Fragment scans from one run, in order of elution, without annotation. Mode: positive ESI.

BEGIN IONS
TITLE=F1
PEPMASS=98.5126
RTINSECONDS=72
86.0065 18
87.0042 100
88.0019 10
96.0075 23
END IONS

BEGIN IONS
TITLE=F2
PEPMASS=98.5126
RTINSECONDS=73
86.0090 9
87.0037 58
88.9508 8
96.0103 100
96.9651 9
END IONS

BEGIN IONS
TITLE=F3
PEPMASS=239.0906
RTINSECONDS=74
74.9536 11
81.0704 10
84.0873 8
95.0844 10
97.9679 12
100.9715 11
135.1225 13
153.9528 9
166.9217 11
166.9996 14
172.9391 8
177.1140 8
180.1834 17
183.0220 14
193.0158 10
194.0210 7
198.0332 19
199.0887 10
205.0447 8
209.9505 9
215.9194 10
216.0289 56
216.2200 8
217.0372 8
229.9556 10
232.9349 9
234.0451 12
239.0885 100
END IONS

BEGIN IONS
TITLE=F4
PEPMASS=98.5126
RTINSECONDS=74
74.9565 12
79.0183 16
87.0044 26
96.0090 100
END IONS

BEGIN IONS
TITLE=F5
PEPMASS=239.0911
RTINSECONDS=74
97.9660 8
116.9609 8
129.9980 8
132.9594 7
155.9782 10
169.9317 12
170.9335 9
184.9881 10
185.0332 7
186.0788 9
193.0135 17
197.1166 13
198.0294 8
208.0728 10
210.9427 12
211.0199 9
214.9136 14
215.0421 11
216.0403 13
223.0729 8
226.9424 10
234.0446 22
239.0896 100
END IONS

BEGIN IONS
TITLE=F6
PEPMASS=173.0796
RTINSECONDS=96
84.9589 11
111.0441 9
113.9679 8
118.9086 13
122.0183 11
131.9249 11
131.9535 12
132.0023 3
143.9987 11
147.0003 6
148.9806 9
149.9434 10
150.0162 10
159.9788 11
167.9534 22
173.0810 100
END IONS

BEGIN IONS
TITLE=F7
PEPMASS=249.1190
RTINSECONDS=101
118.9989 8
124.9897 5
132.9637 5
134.9739 5
135.0360 8
138.9869 5
142.9982 4
145.0211 5
145.1033 6
163.0297 10
177.0260 6
178.9319 5
189.0486 3
201.9330 7
203.9411 10
204.0523 6
213.0069 5
213.1529 4
225.0646 21
226.0599 6
226.9510 5
231.1066 3
231.1389 3
233.0709 5
245.9737 5
246.9123 5
249.1191 100
END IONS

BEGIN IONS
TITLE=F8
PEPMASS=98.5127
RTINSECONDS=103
77.9992 10
80.9926 8
86.0053 15
87.0042 37
90.9493 9
95.0020 11
95.1237 5
95.9005 5
96.0090 100
END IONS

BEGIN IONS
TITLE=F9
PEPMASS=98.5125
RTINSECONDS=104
86.0054 14
87.0035 35
88.9316 12
96.0107 100
97.0094 22
END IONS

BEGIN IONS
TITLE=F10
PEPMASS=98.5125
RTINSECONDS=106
84.9476 8
86.9785 6
87.0056 76
87.0856 5
87.1090 6
96.0113 100
END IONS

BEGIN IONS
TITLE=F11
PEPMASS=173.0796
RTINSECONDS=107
85.0236 19
86.0947 12
90.9032 9
97.9889 15
114.0578 16
126.9695 17
137.9648 34
138.0656 37
141.9610 11
145.0786 27
147.0723 19
149.9424 12
149.9946 17
150.0158 71
154.9698 10
156.1398 43
167.9556 33
170.9685 19
173.0789 100
END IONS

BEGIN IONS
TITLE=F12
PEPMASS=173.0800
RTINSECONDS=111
84.9578 18
95.0826 14
97.9938 17
108.9574 16
120.9817 10
122.0172 26
123.9679 12
124.9578 17
127.0004 12
130.9326 10
131.9290 24
131.9999 23
137.9357 9
145.0751 44
149.9410 39
150.0149 28
150.0796 27
150.9945 16
153.9613 19
156.1373 12
161.0839 19
170.0918 32
173.0807 100
END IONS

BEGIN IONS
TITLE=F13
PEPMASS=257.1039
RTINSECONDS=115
89.0586 35
99.0478 21
105.0106 15
125.0271 16
130.0907 17
138.0317 17
147.0368 64
148.0417 21
160.0439 61
179.9303 16
182.0600 57
197.0116 16
197.1246 17
203.0049 22
204.0699 35
205.0182 14
206.0272 16
213.0768 18
226.0844 16
227.9404 14
233.0519 21
235.0961 20
239.1422 28
247.0507 15
247.9420 18
249.0702 15
255.2247 15
257.1066 100
END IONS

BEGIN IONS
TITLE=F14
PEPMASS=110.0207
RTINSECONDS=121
82.9970 17
87.0049 100
95.0117 17
96.0099 74
96.1268 12
105.0156 14
END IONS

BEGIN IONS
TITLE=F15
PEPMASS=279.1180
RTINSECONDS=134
89.0597 33
116.9630 40
125.0275 13
132.9589 9
134.9743 12
138.0336 9
139.0329 13
147.0382 100
148.0441 11
150.9686 10
160.0467 62
179.0018 41
181.0000 9
182.0608 41
203.0754 12
204.0737 57
205.0110 23
205.0964 11
207.0218 10
213.9299 11
222.0159 10
223.0274 11
231.9340 13
235.0904 24
249.0443 31
250.0444 12
257.1050 12
279.1198 69
END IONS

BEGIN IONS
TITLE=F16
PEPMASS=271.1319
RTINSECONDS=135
100.9901 2
105.0410 1
119.0008 1
123.1195 1
124.9863 2
135.0499 1
137.0111 1
139.0568 1
148.0583 1
161.0146 2
161.0669 1
163.0301 7
171.1284 1
181.0368 6
183.0770 3
189.0441 3
196.0883 2
205.0945 4
207.0549 13
210.9230 1
218.0957 1
225.0637 3
227.0923 1
229.0437 1
233.0725 8
249.1175 3
251.0832 14
271.1320 100
END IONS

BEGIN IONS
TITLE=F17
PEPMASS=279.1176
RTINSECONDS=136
86.0944 7
89.0592 33
116.9642 13
132.9604 14
138.0335 16
146.0433 13
147.0382 77
154.0457 6
160.0454 63
163.0284 8
176.9882 7
179.0014 32
181.0617 7
182.0599 92
183.0636 8
196.0901 6
203.0762 16
204.0726 100
205.0151 33
225.0881 12
226.0835 15
234.0940 12
235.0913 45
248.0334 14
249.0399 21
249.1183 7
257.1057 21
279.1191 69
END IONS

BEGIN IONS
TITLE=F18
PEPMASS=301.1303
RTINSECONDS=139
89.0595 26
115.9556 14
116.9645 24
119.0515 14
133.0863 21
134.9786 16
138.0368 22
147.0374 100
160.0466 41
160.9920 22
176.9852 34
179.0009 83
182.0599 89
183.0574 18
203.0021 13
204.0720 89
205.0162 41
222.0228 20
223.0257 26
225.0875 13
226.0871 16
235.0902 56
249.0406 31
249.1152 14
292.0620 13
293.0716 24
294.0741 13
301.1328 57
END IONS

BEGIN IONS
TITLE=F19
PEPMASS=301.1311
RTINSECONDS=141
89.0602 33
116.9626 14
132.9569 11
138.0382 10
146.0413 15
147.0391 36
160.0475 63
160.9931 19
176.9873 17
178.9999 38
181.0623 13
182.0595 100
193.1403 11
202.1069 10
203.0244 18
204.0116 10
204.0739 86
205.0154 49
222.0227 19
223.0270 27
225.0867 11
226.0893 26
231.0374 11
235.0902 43
249.0422 51
250.0435 12
293.0715 19
301.1288 39
END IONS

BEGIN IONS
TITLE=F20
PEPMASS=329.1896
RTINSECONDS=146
89.0600 100
90.0632 4
107.0715 6
133.0870 51
134.0904 5
135.0981 5
144.0788 35
166.0920 9
175.0965 4
177.1143 32
188.1080 4
221.1418 7
283.1762 8
287.1530 5
END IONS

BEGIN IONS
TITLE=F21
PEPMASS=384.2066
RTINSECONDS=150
80.0552 8
87.0430 3
89.0598 68
102.0690 6
124.0817 6
133.0863 41
144.0756 3
146.0956 3
155.1000 4
166.0900 3
177.1137 13
188.1038 4
221.1398 4
381.6959 6
384.2058 100
END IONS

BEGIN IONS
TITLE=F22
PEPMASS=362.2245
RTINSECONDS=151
80.0549 28
87.0456 5
89.0599 97
102.0678 36
107.0719 12
111.0724 6
124.0829 27
133.0869 100
134.0898 6
146.0938 8
155.0992 14
177.1141 27
221.1368 5
360.2301 6
END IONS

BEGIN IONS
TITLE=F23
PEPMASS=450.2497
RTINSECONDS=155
80.0556 9
89.0600 78
90.0655 4
102.0674 17
107.0735 3
124.0809 14
133.0861 58
144.0785 10
146.0960 5
155.1004 8
164.1116 4
166.0892 12
168.1091 4
177.1140 13
207.0525 3
447.2332 10
447.7386 5
448.2410 7
450.2448 100
END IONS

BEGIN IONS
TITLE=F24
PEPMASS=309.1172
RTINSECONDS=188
115.0540 12
119.0490 37
121.0618 16
127.1041 11
131.0471 19
131.0885 19
132.0554 18
133.0654 10
136.0732 10
145.1046 11
147.0447 100
148.0483 27
148.1229 9
163.1117 10
169.0673 12
169.9377 9
170.0546 18
171.0532 10
179.0764 10
189.0550 34
195.2040 13
205.0668 10
225.0902 99
247.1306 16
249.1081 18
255.1640 10
275.2009 10
293.1911 9
END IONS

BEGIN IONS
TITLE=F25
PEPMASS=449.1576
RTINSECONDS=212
107.0844 13
145.0985 10
149.1330 24
150.9859 8
179.9880 9
185.0000 12
189.0015 8
189.1633 9
209.0286 8
211.0066 10
213.0330 8
219.0157 8
258.9928 10
267.2064 13
295.0143 12
335.0281 8
369.2470 13
370.2395 8
381.0816 11
405.1593 9
421.1377 23
423.1809 27
426.1408 52
428.1468 13
442.1563 14
444.1499 100
445.1521 22
446.1488 25
END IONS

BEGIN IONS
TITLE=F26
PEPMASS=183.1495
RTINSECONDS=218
83.0891 10
100.0777 14
109.0949 5
126.0891 15
131.9740 11
155.0799 9
156.1373 100
159.9691 20
168.0891 10
183.1477 84
END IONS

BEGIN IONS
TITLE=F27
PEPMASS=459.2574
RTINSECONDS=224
79.0520 4
80.0584 5
95.0882 6
133.0877 4
141.1595 5
145.1026 7
149.0484 5
159.1193 9
160.1033 6
169.2005 7
184.9882 5
197.0188 5
203.1810 5
217.1611 6
244.0342 5
258.9735 10
291.0338 5
306.2075 5
321.0088 5
347.7167 5
379.0919 5
415.2493 8
431.1765 6
435.1536 11
439.1538 5
457.2740 7
457.3390 5
459.2568 100
END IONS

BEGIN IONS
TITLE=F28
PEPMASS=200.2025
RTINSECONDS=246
76.0530 6
85.0999 4
97.0636 4
97.0995 6
107.0878 5
108.0880 6
109.1003 2
117.9340 3
121.1030 1
123.0776 5
140.9569 6
153.9517 5
163.1457 8
164.1484 4
200.2036 100
END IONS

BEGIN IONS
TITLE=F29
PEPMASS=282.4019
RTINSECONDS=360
79.0924 19
81.1054 70
84.1187 16
85.1030 15
93.1092 37
95.1263 59
100.1189 24
105.0921 15
107.1318 24
109.1468 41
111.1259 24
114.1424 100
121.1546 31
123.1542 14
125.1519 22
128.1656 24
137.0656 13
139.1693 26
142.1833 29
153.1979 25
156.2043 20
159.1810 12
247.2778 13
280.8089 20
END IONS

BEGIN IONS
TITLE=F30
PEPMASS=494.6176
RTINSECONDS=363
80.0861 6
87.0807 14
89.0979 81
90.0998 5
91.0952 5
95.1253 12
99.0318 4
117.1412 6
120.1276 4
121.1571 6
122.1137 4
133.1426 100
135.1460 6
146.1588 7
149.1971 5
155.0770 8
175.2241 5
177.1894 37
221.2310 7
239.2524 16
282.8157 5
283.3176 11
293.7453 4
341.4137 8
342.4173 4
477.5786 21
491.5518 7
END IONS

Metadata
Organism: Homo sapiens
Mass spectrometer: maXis
Study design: Human fecal swab extracts from a citizen-science cohort were profiled by untargeted LC-MS/MS to explore the stool metabolome. Samples were chosen to contrast antibiotic use history and the number of different plants eaten per week. Swab and solvent blanks were run alongside the samples.
Material: feces (swab extract)
Extract: 90% ethanol
Title: AMG 500 09202016
Accession: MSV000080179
